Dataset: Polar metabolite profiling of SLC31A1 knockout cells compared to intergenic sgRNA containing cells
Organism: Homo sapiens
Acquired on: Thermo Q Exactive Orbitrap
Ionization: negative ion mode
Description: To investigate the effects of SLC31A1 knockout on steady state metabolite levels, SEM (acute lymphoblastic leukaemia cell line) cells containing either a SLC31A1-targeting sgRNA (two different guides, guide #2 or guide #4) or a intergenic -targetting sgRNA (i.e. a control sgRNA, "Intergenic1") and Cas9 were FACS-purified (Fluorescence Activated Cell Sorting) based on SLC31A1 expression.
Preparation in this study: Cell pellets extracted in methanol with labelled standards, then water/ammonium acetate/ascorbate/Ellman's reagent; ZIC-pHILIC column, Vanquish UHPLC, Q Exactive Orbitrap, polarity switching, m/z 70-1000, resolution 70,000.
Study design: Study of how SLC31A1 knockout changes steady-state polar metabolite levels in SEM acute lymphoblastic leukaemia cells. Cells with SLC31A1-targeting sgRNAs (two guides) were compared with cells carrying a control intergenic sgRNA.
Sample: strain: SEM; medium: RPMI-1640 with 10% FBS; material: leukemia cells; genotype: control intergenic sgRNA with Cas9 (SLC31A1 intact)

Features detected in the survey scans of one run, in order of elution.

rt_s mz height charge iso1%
696 213.040 1.1e5 - -
696 279.072 9.8e4 - -
696 103.999 9.5e4 - -
696 339.057 9.4e4 - -
698 237.025 4.0e5 - -
698 334.010 3.9e5 - -
698 222.972 1.8e5 - -
698 368.977 1.7e5 - -
698 228.015 1.5e5 - -
698 371.539 1.4e5 - -
698 304.996 1.4e5 - -
698 281.030 1.2e5 - -
699 744.087 2.1e5 - -
699 246.990 2.0e5 - -
699 358.938 1.6e5 - -
699 299.953 1.2e5 - -
699 177.986 1.2e5 - -
699 73.029 9.4e4 - -
700 72.993 4.7e5 - -
700 334.046 4.2e5 - -
700 365.017 4.0e5 - -
700 178.982 3.9e5 - -
700 277.001 2.0e5 - -
700 280.961 1.5e5 - -
700 364.021 1.4e5 - -
700 378.927 1.3e5 - -
700 293.032 1.3e5 - -
700 236.105 9.7e4 - -
701 300.950 5.4e5 1 11
701 263.021 1.9e5 - -
701 307.011 1.3e5 - -
701 197.965 1.2e5 - -
701 463.073 9.2e4 - -
702 153.990 3.7e5 - -
702 111.045 3.5e5 - -
702 197.971 1.7e5 - -
702 359.062 9.3e4 - -
703 201.040 8.7e5 1 13
703 183.030 8.7e5 - -
703 139.040 7.1e5 1 8
